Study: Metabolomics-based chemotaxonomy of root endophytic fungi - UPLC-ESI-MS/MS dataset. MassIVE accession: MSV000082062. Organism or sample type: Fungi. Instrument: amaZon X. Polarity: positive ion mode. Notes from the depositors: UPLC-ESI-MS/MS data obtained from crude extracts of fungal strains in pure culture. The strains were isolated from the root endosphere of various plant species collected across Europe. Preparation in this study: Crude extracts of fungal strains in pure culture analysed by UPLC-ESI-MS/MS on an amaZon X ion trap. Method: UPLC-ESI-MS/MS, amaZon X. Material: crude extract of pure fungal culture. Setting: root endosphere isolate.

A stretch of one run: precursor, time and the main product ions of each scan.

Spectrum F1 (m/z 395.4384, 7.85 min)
|mz|I|
|---:|---:|
|379.136|215|
|378.207|234|
|377.139|1000|
|359.172|283|
|353.166|150|
|350.215|200|
|349.198|724|
|337.141|176|
|335.140|444|
|333.177|195|
|331.158|413|
|317.172|266|
|307.194|274|
|305.179|235|
|293.169|124|
|291.137|418|
|289.155|235|
|281.191|160|
|277.104|125|
|273.092|125|
|263.194|160|
|253.163|139|
|249.158|168|
|243.105|419|
|241.132|288|
|239.130|122|
|237.110|117|
|223.162|121|

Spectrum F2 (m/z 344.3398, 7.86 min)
|mz|I|
|---:|---:|
|329.073|48|
|328.075|31|
|327.305|71|
|327.129|149|
|326.198|933|
|325.145|110|
|324.180|47|
|317.210|38|
|310.243|34|
|309.163|76|
|308.192|77|
|299.248|104|
|298.693|35|
|298.244|486|
|287.090|60|
|285.329|75|
|284.277|32|
|283.171|81|
|282.236|58|
|281.247|36|
|280.259|256|
|248.991|45|
|245.096|45|
|241.230|188|
|240.231|1000|
|224.942|32|
|204.116|41|
|195.171|45|

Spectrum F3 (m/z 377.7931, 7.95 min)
|mz|I|
|---:|---:|
|361.210|138|
|360.165|225|
|359.145|1000|
|349.159|199|
|341.160|91|
|336.192|80|
|335.147|286|
|333.176|250|
|332.174|164|
|331.157|623|
|319.161|178|
|317.181|390|
|315.165|146|
|313.139|91|
|305.148|74|
|301.169|71|
|293.105|102|
|291.130|175|
|289.194|104|
|284.169|77|
|283.125|101|
|275.115|87|
|255.136|91|
|249.060|67|
|247.145|81|
|241.133|106|
|239.110|119|
|225.096|219|

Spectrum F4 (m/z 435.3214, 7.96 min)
|mz|I|
|---:|---:|
|420.160|20|
|419.205|47|
|418.170|73|
|417.157|282|
|393.197|43|
|392.211|239|
|391.191|1000|
|390.288|28|
|389.126|44|
|374.255|27|
|373.202|141|

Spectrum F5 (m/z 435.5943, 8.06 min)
|mz|I|
|---:|---:|
|419.174|301|
|418.134|22|
|417.206|80|
|393.247|27|
|392.195|129|
|391.193|439|
|375.193|1000|
|373.201|26|

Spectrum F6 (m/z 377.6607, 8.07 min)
|mz|I|
|---:|---:|
|361.119|93|
|360.185|184|
|359.175|1000|
|349.192|207|
|341.120|174|
|335.097|132|
|333.167|288|
|332.166|166|
|331.224|814|
|320.224|72|
|319.202|107|
|317.115|376|
|315.103|69|
|313.145|151|
|305.140|56|
|304.185|75|
|303.153|186|
|302.067|62|
|301.102|65|
|299.204|99|
|292.065|58|
|291.096|133|
|279.069|65|
|275.061|120|
|265.264|61|
|261.176|91|
|239.138|96|
|201.105|120|

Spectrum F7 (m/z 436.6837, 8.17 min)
|mz|I|
|---:|---:|
|420.182|102|
|419.160|346|
|418.156|279|
|417.150|1000|
|401.199|48|
|393.192|69|
|392.205|248|
|391.195|893|
|390.267|32|
|389.186|48|
|377.168|104|
|376.207|100|
|375.199|356|
|373.198|56|
|361.182|33|
|359.165|26|
|353.116|48|
|337.169|30|
|321.162|34|
|307.149|31|
|301.087|42|
|286.096|29|
|285.110|38|
|284.006|36|
|279.143|37|
|263.169|36|
|255.129|33|
|213.031|28|

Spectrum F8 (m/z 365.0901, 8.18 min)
|mz|I|
|---:|---:|
|347.173|476|
|346.150|220|
|345.170|894|
|336.252|216|
|335.170|1000|
|323.223|198|
|321.096|312|
|319.195|139|
|317.161|237|
|307.183|190|
|305.139|147|
|303.099|232|
|289.102|205|
|279.111|161|
|278.142|239|
|277.149|758|
|275.198|131|
|253.175|132|
|249.153|310|
|243.172|540|
|241.119|259|
|225.156|233|
|209.151|149|
|203.106|124|
|185.092|121|
|157.104|393|
|122.069|264|
|121.102|695|

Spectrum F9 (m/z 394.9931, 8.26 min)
|mz|I|
|---:|---:|
|378.130|164|
|377.180|1000|
|376.141|167|
|375.148|713|
|359.149|386|
|357.153|171|
|351.218|223|
|350.120|99|
|349.127|306|
|347.135|245|
|335.170|208|
|334.150|181|
|333.145|607|
|331.201|197|
|325.148|117|
|319.102|216|
|317.104|99|
|315.099|181|
|307.190|117|
|305.194|104|
|293.123|128|
|291.179|98|
|287.161|96|
|271.092|177|
|243.086|390|
|239.188|122|
|215.079|234|
|149.071|150|

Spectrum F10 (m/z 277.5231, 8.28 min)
|mz|I|
|---:|---:|
|260.236|104|
|259.176|1000|
|241.164|712|
|235.180|93|
|231.246|436|
|221.074|281|
|218.156|118|
|217.226|401|
|207.103|491|
|203.077|88|
|199.085|100|
|195.154|78|
|193.082|201|
|189.122|212|
|185.114|87|
|181.073|84|
|177.139|94|
|175.139|310|
|171.112|205|
|163.112|180|
|161.102|183|
|159.083|74|
|153.083|77|
|149.140|150|
|137.132|123|
|135.116|260|
|123.109|90|
|121.067|168|

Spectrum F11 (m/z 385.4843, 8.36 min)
|mz|I|
|---:|---:|
|368.202|349|
|367.204|1000|
|349.208|604|
|340.276|86|
|339.265|212|
|338.255|82|
|337.264|132|
|321.230|172|
|311.180|113|
|291.144|127|
|273.122|76|
|267.125|153|
|263.103|90|
|259.108|100|
|255.160|113|
|235.130|75|
|231.098|151|
|215.105|183|
|213.101|179|
|203.190|98|
|201.117|109|
|199.009|80|
|173.037|82|
|161.077|85|
|159.145|132|
|149.112|97|
|135.106|86|
|133.095|94|

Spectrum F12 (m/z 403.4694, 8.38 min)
|mz|I|
|---:|---:|
|387.265|30|
|386.259|271|
|385.228|1000|
|368.206|103|
|367.238|630|
|355.279|27|
|350.290|27|
|349.208|150|
|341.250|33|
|339.217|37|
|331.248|26|
|309.120|44|
|261.109|23|
|259.202|43|
|255.165|32|
|253.156|25|
|249.085|26|
|235.107|33|
|221.052|42|
|217.178|28|
|215.169|59|
|203.183|40|
|201.107|75|
|189.092|47|
|187.183|23|
|163.093|25|
|159.051|26|
|149.146|27|

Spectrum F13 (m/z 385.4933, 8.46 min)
|mz|I|
|---:|---:|
|368.226|260|
|367.218|1000|
|350.252|132|
|349.217|471|
|339.234|223|
|337.230|122|
|321.249|257|
|311.202|116|
|309.164|105|
|267.211|176|
|257.146|126|
|255.175|142|
|237.114|83|
|231.137|190|
|217.148|135|
|215.164|204|
|213.135|213|
|203.123|126|
|201.191|146|
|199.152|163|
|185.156|119|
|173.131|101|
|163.192|98|
|161.111|103|
|159.104|130|
|149.130|161|
|135.157|99|
|119.142|86|

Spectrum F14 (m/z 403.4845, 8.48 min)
|mz|I|
|---:|---:|
|386.254|199|
|385.893|28|
|385.229|1000|
|368.216|208|
|367.232|692|
|357.197|39|
|355.286|38|
|350.244|55|
|349.210|159|
|339.221|82|
|337.229|65|
|327.287|26|
|321.235|54|
|307.090|38|
|291.188|27|
|289.160|46|
|257.100|43|
|239.110|32|
|235.182|38|
|231.104|27|
|229.118|30|
|221.055|34|
|215.162|67|
|203.138|33|
|201.152|49|
|199.111|42|
|189.218|35|
|185.178|28|

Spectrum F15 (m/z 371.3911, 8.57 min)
|mz|I|
|---:|---:|
|354.929|22|
|354.152|200|
|353.732|20|
|353.158|1000|
|336.142|191|
|335.149|598|
|326.206|32|
|324.180|23|
|323.157|39|
|318.117|59|
|317.213|151|
|310.240|25|
|309.176|90|
|308.175|123|
|307.187|582|
|293.183|20|
|291.023|24|
|265.224|55|
|242.179|110|
|241.131|872|
|240.798|39|
|237.100|85|
|223.115|64|
|197.092|108|
|131.144|25|
|113.055|59|

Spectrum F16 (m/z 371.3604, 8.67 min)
|mz|I|
|---:|---:|
|354.152|209|
|353.140|1000|
|352.174|65|
|351.219|122|
|336.189|124|
|335.150|511|
|326.309|27|
|325.224|52|
|323.244|37|
|317.178|87|
|313.207|23|
|308.169|65|
|307.189|502|
|291.291|25|
|289.041|33|
|267.147|24|
|265.160|28|
|253.114|28|
|243.099|28|
|242.092|97|
|241.110|504|
|239.179|22|
|237.138|36|
|223.162|104|
|211.194|24|
|198.126|34|
|197.115|75|
|113.113|31|

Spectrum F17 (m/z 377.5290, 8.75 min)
|mz|I|
|---:|---:|
|360.123|157|
|359.164|1000|
|349.166|44|
|342.166|79|
|341.177|212|
|335.184|39|
|333.146|42|
|332.227|132|
|331.192|581|
|320.128|43|
|319.162|146|
|318.254|35|
|317.177|120|
|315.198|67|
|313.188|48|
|301.165|55|
|299.138|52|
|284.105|31|
|283.158|78|
|280.177|30|
|279.166|131|
|265.219|29|
|263.088|28|
|259.162|30|
|255.133|28|
|241.098|35|
|239.136|28|
|223.162|29|

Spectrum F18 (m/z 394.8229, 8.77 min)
|mz|I|
|---:|---:|
|378.167|85|
|377.179|1000|
|376.124|87|
|375.188|209|
|360.113|78|
|359.163|368|
|352.147|61|
|351.219|155|
|350.155|133|
|349.158|173|
|341.108|120|
|337.122|52|
|333.167|123|
|332.215|53|
|331.190|690|
|323.226|67|
|319.197|144|
|317.136|81|
|309.087|157|
|307.107|97|
|297.102|57|
|291.064|56|
|283.194|70|
|282.049|53|
|281.097|56|
|279.164|179|
|255.140|86|
|197.124|50|

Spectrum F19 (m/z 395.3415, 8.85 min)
|mz|I|
|---:|---:|
|377.149|330|
|359.167|320|
|349.164|79|
|341.094|77|
|335.166|81|
|332.133|72|
|331.168|242|
|319.103|143|
|317.198|140|
|313.192|99|
|303.133|126|
|291.192|115|
|279.099|83|
|278.128|97|
|277.118|72|
|263.129|74|
|255.111|161|
|244.129|121|
|243.089|931|
|239.123|152|
|238.113|178|
|237.093|88|
|227.164|70|
|226.150|207|
|225.108|1000|
|215.128|77|
|199.117|368|
|185.136|76|

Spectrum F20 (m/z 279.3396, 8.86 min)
|mz|I|
|---:|---:|
|262.201|102|
|261.188|895|
|244.145|141|
|243.171|1000|
|223.190|74|
|219.074|188|
|209.122|114|
|195.193|137|
|187.109|113|
|181.135|224|
|179.042|68|
|177.112|196|
|173.051|135|
|167.052|246|
|165.113|80|
|163.023|132|
|161.128|74|
|159.177|119|
|153.038|93|
|151.137|100|
|149.091|200|
|147.147|93|
|145.117|78|
|137.095|171|
|135.104|194|
|131.095|177|
|123.138|125|
|107.097|71|

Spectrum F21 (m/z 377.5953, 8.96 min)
|mz|I|
|---:|---:|
|361.132|72|
|360.201|247|
|359.170|1000|
|349.214|52|
|342.135|77|
|341.142|239|
|335.202|45|
|334.205|42|
|333.192|102|
|332.176|200|
|331.194|808|
|319.176|182|
|318.128|45|
|317.177|229|
|315.210|88|
|314.135|45|
|313.168|69|
|301.163|56|
|299.172|90|
|289.143|62|
|283.091|47|
|280.177|51|
|279.157|266|
|263.142|66|
|261.136|60|
|255.100|63|
|239.126|55|
|223.130|40|

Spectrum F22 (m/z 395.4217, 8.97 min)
|mz|I|
|---:|---:|
|379.217|26|
|378.145|147|
|377.146|1000|
|376.211|21|
|360.173|116|
|359.163|371|
|349.197|69|
|341.171|69|
|333.211|95|
|332.189|145|
|331.209|647|
|320.223|23|
|319.192|75|
|317.252|37|
|315.190|37|
|313.171|30|
|299.203|41|
|279.179|63|
|263.119|22|
|255.146|71|
|243.141|37|
|239.174|29|
|225.159|27|

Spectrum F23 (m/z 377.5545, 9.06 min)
|mz|I|
|---:|---:|
|361.187|634|
|360.169|258|
|359.141|1000|
|349.151|114|
|343.173|151|
|342.218|68|
|341.112|331|
|335.158|66|
|333.191|264|
|332.171|304|
|331.196|788|
|319.161|279|
|318.192|55|
|317.181|230|
|315.167|98|
|313.184|63|
|305.120|62|
|301.105|58|
|299.116|87|
|293.162|238|
|287.112|58|
|280.109|55|
|279.138|277|
|275.125|227|
|263.097|61|
|241.104|56|
|239.143|58|
|201.102|61|

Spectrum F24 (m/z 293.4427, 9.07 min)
|mz|I|
|---:|---:|
|276.186|126|
|275.184|1000|
|257.162|163|
|251.117|46|
|247.216|39|
|239.153|146|
|229.175|53|
|215.166|73|
|191.135|56|
|187.063|73|
|183.114|40|
|175.092|38|
|173.129|115|
|169.113|38|
|166.111|52|
|165.107|525|
|163.144|76|
|159.118|36|
|155.109|71|
|147.045|40|
|145.137|45|
|138.109|60|
|137.065|998|
|131.101|41|
|119.118|37|
|109.103|241|
|107.095|35|
|105.135|35|

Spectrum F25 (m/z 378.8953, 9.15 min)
|mz|I|
|---:|---:|
|362.150|204|
|361.167|1000|
|360.191|30|
|359.137|66|
|343.114|76|
|337.205|28|
|335.196|56|
|334.223|48|
|333.174|245|
|331.123|32|
|319.206|133|
|306.174|34|
|305.187|117|
|301.206|47|
|294.174|38|
|293.122|282|
|289.205|29|
|287.141|73|
|280.165|32|
|279.145|35|
|276.115|42|
|275.078|170|
|265.213|37|
|257.172|29|
|239.142|54|
|229.049|29|
|211.150|37|
|201.092|28|

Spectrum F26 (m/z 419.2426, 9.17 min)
|mz|I|
|---:|---:|
|403.256|46|
|401.249|73|
|400.242|22|
|399.220|32|
|376.219|165|
|375.222|1000|
|374.222|33|
|373.155|145|
|361.098|56|
|307.276|39|
|270.118|49|
|269.072|428|
|268.093|624|
|267.068|218|
|230.997|50|
|211.990|24|
|211.059|118|
|198.038|52|
|197.036|214|
|185.056|170|
|184.055|659|

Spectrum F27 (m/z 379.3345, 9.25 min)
|mz|I|
|---:|---:|
|362.171|290|
|361.196|1000|
|359.184|118|
|351.205|65|
|343.171|159|
|338.210|145|
|337.201|532|
|335.175|38|
|334.179|53|
|333.214|195|
|331.175|71|
|320.243|46|
|319.177|161|
|317.212|46|
|315.219|53|
|305.164|74|
|303.094|32|
|294.131|86|
|293.165|523|
|287.194|101|
|277.147|34|
|276.167|68|
|275.137|226|
|263.171|32|
|257.149|53|
|251.152|37|
|247.156|52|
|239.109|53|

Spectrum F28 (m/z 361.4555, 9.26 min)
|mz|I|
|---:|---:|
|344.166|44|
|343.155|290|
|334.166|37|
|333.185|185|
|319.176|116|
|317.167|41|
|316.120|27|
|315.132|80|
|305.170|27|
|304.221|33|
|303.173|36|
|301.134|61|
|300.166|29|
|289.127|28|
|287.178|36|
|276.124|188|
|275.107|1000|
|261.222|30|
|260.066|49|
|253.130|47|
|248.098|26|
|247.120|74|
|239.093|40|
|223.112|24|
|221.067|36|
|215.058|40|
|201.129|89|
|173.077|60|

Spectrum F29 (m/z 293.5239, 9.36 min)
|mz|I|
|---:|---:|
|277.163|838|
|276.163|133|
|275.101|1000|
|265.119|118|
|260.074|107|
|259.121|227|
|257.182|157|
|252.159|82|
|251.100|562|
|249.134|95|
|247.093|344|
|242.193|89|
|241.184|207|
|239.162|87|
|235.163|96|
|234.101|152|
|215.119|200|
|179.180|114|
|175.153|200|
|173.092|93|
|167.158|79|
|165.077|719|
|164.054|79|
|159.105|149|
|147.057|126|
|137.058|844|
|121.109|100|
|109.087|388|

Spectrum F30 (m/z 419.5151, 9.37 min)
|mz|I|
|---:|---:|
|404.125|20|
|403.231|46|
|402.182|43|
|401.223|148|
|400.071|20|
|391.196|22|
|377.161|29|
|376.224|383|
|375.215|1000|
|373.232|60|
|361.099|41|
|357.177|32|
|342.254|30|
|315.103|38|
|306.146|26|
|277.077|34|
|270.144|46|
|269.111|218|
|268.105|397|
|267.085|244|
|263.017|45|
|237.094|34|
|211.046|68|
|197.139|74|
|185.108|26|
|184.031|272|
|170.014|29|

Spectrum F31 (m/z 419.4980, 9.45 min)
|mz|I|
|---:|---:|
|410.705|25|
|400.087|25|
|377.163|24|
|376.197|178|
|375.209|293|
|361.164|42|
|319.169|73|
|318.263|79|
|303.210|36|
|293.181|25|
|281.116|23|
|270.111|188|
|269.106|845|
|268.130|1000|
|267.096|587|
|211.935|25|
|211.209|44|
|211.047|160|
|198.137|32|
|197.834|27|
|197.023|291|
|185.112|51|
|184.070|668|
|161.072|31|

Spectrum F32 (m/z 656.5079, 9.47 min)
|mz|I|
|---:|---:|
|639.145|156|
|638.125|247|
|620.284|93|
|614.239|108|
|379.162|270|
|378.132|487|
|377.177|827|
|360.226|109|
|359.132|453|
|349.176|155|
|341.173|237|
|333.148|324|
|332.181|184|
|331.164|1000|
|319.273|101|
|318.120|78|
|317.182|100|
|316.127|105|
|313.169|264|
|301.159|104|
|298.139|147|
|289.118|120|
|261.183|88|
|259.074|104|
|255.153|100|
|245.081|126|
|244.068|90|
|232.007|83|

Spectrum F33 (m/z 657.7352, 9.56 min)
|mz|I|
|---:|---:|
|640.055|139|
|638.122|79|
|601.135|90|
|600.163|235|
|415.119|79|
|414.151|1000|
|413.808|165|
|396.078|109|
|380.284|178|
|379.133|691|
|377.135|189|
|361.182|246|
|359.206|110|
|351.101|93|
|344.151|93|
|333.164|111|
|331.175|217|
|321.144|105|
|291.115|129|
|289.128|89|
|279.962|127|
|278.049|115|
|275.142|99|
|245.117|301|
|234.993|111|
|227.164|119|
|202.065|92|
|189.009|130|

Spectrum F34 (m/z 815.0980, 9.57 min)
|mz|I|
|---:|---:|
|798.407|112|
|797.363|458|
|796.472|186|
|795.353|190|
|794.385|68|
|779.323|68|
|779.058|35|
|778.365|50|
|777.274|85|
|771.424|36|
|770.430|38|
|769.333|33|
|767.398|48|
|760.385|40|
|751.327|32|
|731.336|225|
|725.230|35|
|666.491|35|
|614.609|36|
|551.276|54|
|528.990|32|
|419.174|1000|
|418.082|39|
|417.247|129|
|411.114|35|
|401.176|38|
|388.125|44|
|349.106|34|

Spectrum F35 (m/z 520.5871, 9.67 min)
|mz|I|
|---:|---:|
|503.300|199|
|502.283|843|
|185.026|53|
|184.064|1000|

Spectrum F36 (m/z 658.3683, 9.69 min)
|mz|I|
|---:|---:|
|641.150|249|
|640.181|558|
|639.299|293|
|638.305|305|
|622.205|201|
|612.296|200|
|611.257|465|
|600.164|180|
|541.140|139|
|495.380|192|
|415.131|357|
|414.098|1000|
|393.099|176|
|380.171|140|
|379.198|605|
|378.178|169|
|377.163|237|
|367.159|142|
|361.149|156|
|351.161|135|
|349.113|158|
|348.220|132|
|343.185|224|
|333.162|170|
|313.073|158|
|303.141|167|
|246.043|130|
|245.172|135|

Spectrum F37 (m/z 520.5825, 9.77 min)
|mz|I|
|---:|---:|
|504.252|51|
|503.280|247|
|502.318|756|
|501.108|41|
|464.343|20|
|367.066|21|
|255.028|20|
|185.030|78|
|184.055|1000|

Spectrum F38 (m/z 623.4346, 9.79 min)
|mz|I|
|---:|---:|
|607.275|271|
|606.164|280|
|605.357|113|
|605.018|91|
|604.248|214|
|604.022|82|
|589.237|134|
|587.188|95|
|570.059|99|
|569.177|515|
|551.213|628|
|520.321|81|
|495.175|471|
|477.236|327|
|442.022|122|
|441.187|223|
|424.150|122|
|423.205|1000|
|409.241|90|
|405.235|196|
|369.146|419|
|362.744|160|
|347.083|104|
|338.149|85|
|333.089|202|
|332.101|130|
|241.033|98|
|224.053|79|

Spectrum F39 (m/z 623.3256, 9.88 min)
|mz|I|
|---:|---:|
|621.363|1000|
|606.264|145|
|605.302|165|
|604.230|239|
|592.299|42|
|591.278|88|
|577.315|44|
|573.216|44|
|569.240|45|
|560.205|50|
|559.248|218|
|551.087|52|
|541.405|54|
|504.366|38|
|495.246|42|
|477.180|50|
|469.130|67|
|462.172|40|
|424.028|37|
|423.179|184|
|419.203|124|
|369.172|42|
|364.108|139|
|361.180|39|
|352.079|40|
|351.234|70|
|349.095|191|
|333.188|54|

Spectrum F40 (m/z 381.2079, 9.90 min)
|mz|I|
|---:|---:|
|364.229|45|
|363.220|157|
|362.184|186|
|361.183|1000|
|351.231|61|
|345.152|48|
|343.199|94|
|337.168|45|
|335.165|104|
|333.186|77|
|323.173|53|
|321.142|75|
|319.209|191|
|317.128|45|
|315.201|48|
|305.188|74|
|303.166|53|
|294.130|54|
|293.115|316|
|287.122|73|
|279.072|43|
|275.080|129|
|267.185|44|
|239.125|77|
|229.135|86|
|225.139|68|
|221.121|43|
|159.133|48|

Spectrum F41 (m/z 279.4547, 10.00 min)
|mz|I|
|---:|---:|
|262.212|110|
|261.139|933|
|244.124|156|
|243.183|1000|
|219.199|281|
|215.180|74|
|205.156|79|
|195.097|138|
|191.192|72|
|187.129|118|
|181.132|102|
|177.137|195|
|173.064|102|
|167.101|223|
|165.110|106|
|163.122|231|
|161.148|156|
|153.105|150|
|151.142|111|
|149.097|306|
|147.116|89|
|145.128|120|
|137.150|94|
|135.128|227|
|131.054|152|
|123.101|108|
|121.091|84|
|107.086|103|

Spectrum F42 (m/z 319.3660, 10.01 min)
|mz|I|
|---:|---:|
|302.213|218|
|301.164|1000|
|300.241|34|
|295.209|376|
|277.123|189|
|275.958|51|
|275.053|53|
|273.229|168|
|272.053|365|
|266.303|284|
|265.145|41|
|263.146|34|
|262.999|42|
|262.150|204|
|251.084|92|
|249.209|54|
|235.147|232|
|230.990|227|
|227.178|125|
|226.231|279|
|225.115|110|
|192.022|68|
|191.021|47|
|159.178|86|
|143.075|77|
|136.147|123|
|135.125|406|
|133.083|52|

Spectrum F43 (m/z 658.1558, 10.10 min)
|mz|I|
|---:|---:|
|641.369|49|
|640.174|52|
|601.185|73|
|600.125|107|
|596.391|34|
|582.244|41|
|415.125|378|
|414.089|1000|
|380.129|113|
|379.184|260|
|377.169|39|
|362.255|65|
|361.225|98|
|351.173|37|
|341.085|63|
|331.154|46|
|321.028|37|
|319.235|36|
|315.303|34|
|291.060|44|
|280.051|69|
|275.143|84|
|262.060|48|
|245.169|118|
|234.006|53|
|233.125|64|
|207.942|37|
|201.032|55|

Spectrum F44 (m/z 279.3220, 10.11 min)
|mz|I|
|---:|---:|
|261.179|504|
|259.187|1000|
|243.178|463|
|241.158|803|
|235.166|229|
|231.164|495|
|221.099|369|
|219.185|229|
|217.182|216|
|213.130|181|
|207.146|273|
|195.148|214|
|189.054|181|
|185.144|214|
|177.102|293|
|175.105|420|
|173.122|170|
|163.136|515|
|161.103|526|
|149.133|594|
|147.148|266|
|135.136|445|
|133.120|188|
|131.083|186|
|121.148|330|
|119.105|183|
|109.122|171|
|107.108|232|

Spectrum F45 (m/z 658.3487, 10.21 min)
|mz|I|
|---:|---:|
|641.386|242|
|640.273|214|
|639.264|85|
|638.166|50|
|611.291|52|
|600.091|80|
|415.109|159|
|414.093|209|
|411.072|51|
|386.143|48|
|380.294|82|
|379.169|523|
|377.161|131|
|367.116|71|
|366.089|179|
|365.120|1000|
|361.222|57|
|353.176|52|
|351.154|190|
|333.230|103|
|332.246|48|
|316.135|151|
|315.164|356|
|293.169|101|
|275.081|142|
|247.019|160|
|245.123|48|
|209.051|52|

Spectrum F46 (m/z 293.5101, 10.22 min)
|mz|I|
|---:|---:|
|276.166|108|
|275.186|1000|
|261.181|48|
|257.219|126|
|239.083|122|
|229.179|71|
|215.227|50|
|197.140|73|
|191.027|39|
|187.067|45|
|183.106|46|
|179.069|83|
|177.063|48|
|173.040|86|
|165.092|332|
|163.188|72|
|162.898|48|
|161.166|40|
|159.130|57|
|155.062|54|
|147.132|90|
|137.042|783|
|130.962|37|
|123.100|45|
|119.029|51|
|109.080|186|
|107.106|68|
|105.080|50|

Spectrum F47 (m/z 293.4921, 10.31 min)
|mz|I|
|---:|---:|
|283.116|43|
|277.164|151|
|275.179|1000|
|260.022|39|
|257.160|193|
|251.090|47|
|239.157|71|
|229.134|68|
|215.206|45|
|201.110|70|
|191.130|71|
|187.042|101|
|177.187|94|
|173.015|49|
|165.099|438|
|163.139|61|
|159.064|42|
|157.101|63|
|154.953|40|
|153.061|60|
|149.030|40|
|147.121|105|
|145.073|77|
|137.054|818|
|135.038|50|
|133.091|48|
|121.105|52|
|109.083|365|

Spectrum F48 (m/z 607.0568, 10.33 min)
|mz|I|
|---:|---:|
|605.294|105|
|590.307|111|
|589.435|106|
|589.220|397|
|588.444|189|
|588.281|484|
|587.280|1000|
|577.192|107|
|573.208|92|
|571.285|92|
|569.299|148|
|562.186|71|
|561.106|91|
|560.297|108|
|559.371|74|
|545.092|88|
|528.150|118|
|496.282|140|
|495.168|74|
|467.177|83|
|459.255|97|
|437.066|87|
|406.292|77|
|405.204|92|
|354.221|103|
|315.161|761|
|293.131|150|
|278.107|81|

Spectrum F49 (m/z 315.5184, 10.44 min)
|mz|I|
|---:|---:|
|304.084|81|
|298.311|131|
|298.053|235|
|297.087|1000|
|296.209|498|
|293.210|351|
|292.083|199|
|291.936|303|
|286.020|102|
|280.084|314|
|278.178|151|
|274.865|291|
|271.053|202|
|269.199|22|
|261.992|272|
|257.852|55|
|257.240|190|
|254.272|588|
|242.022|318|
|241.117|197|
|216.147|344|
|206.021|70|
|203.084|207|
|187.170|406|
|164.959|338|
|150.138|70|
|148.958|68|
|106.053|319|

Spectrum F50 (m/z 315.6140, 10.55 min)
|mz|I|
|---:|---:|
|301.022|51|
|299.158|102|
|298.235|96|
|297.149|257|
|296.196|1000|
|295.215|110|
|279.159|81|
|277.147|56|
|274.150|72|
|271.721|46|
|268.963|58|
|268.178|96|
|263.115|63|
|259.866|77|
|258.052|159|
|256.213|77|
|255.001|45|
|253.210|70|
|239.952|92|
|239.159|46|
|231.066|47|
|223.116|85|
|221.147|102|
|201.956|67|
|194.928|45|
|192.803|77|
|149.949|116|
|149.098|168|

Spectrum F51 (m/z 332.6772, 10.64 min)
|mz|I|
|---:|---:|
|315.238|151|
|314.214|179|
|313.147|157|
|311.056|31|
|303.060|52|
|298.116|34|
|289.086|51|
|277.090|21|
|275.146|44|
|271.126|121|
|261.122|55|
|258.974|22|
|257.142|26|
|253.190|35|
|247.238|29|
|241.287|128|
|240.233|1000|
|231.272|33|
|225.224|33|
|219.044|37|
|217.106|24|
|189.083|54|
|183.075|23|
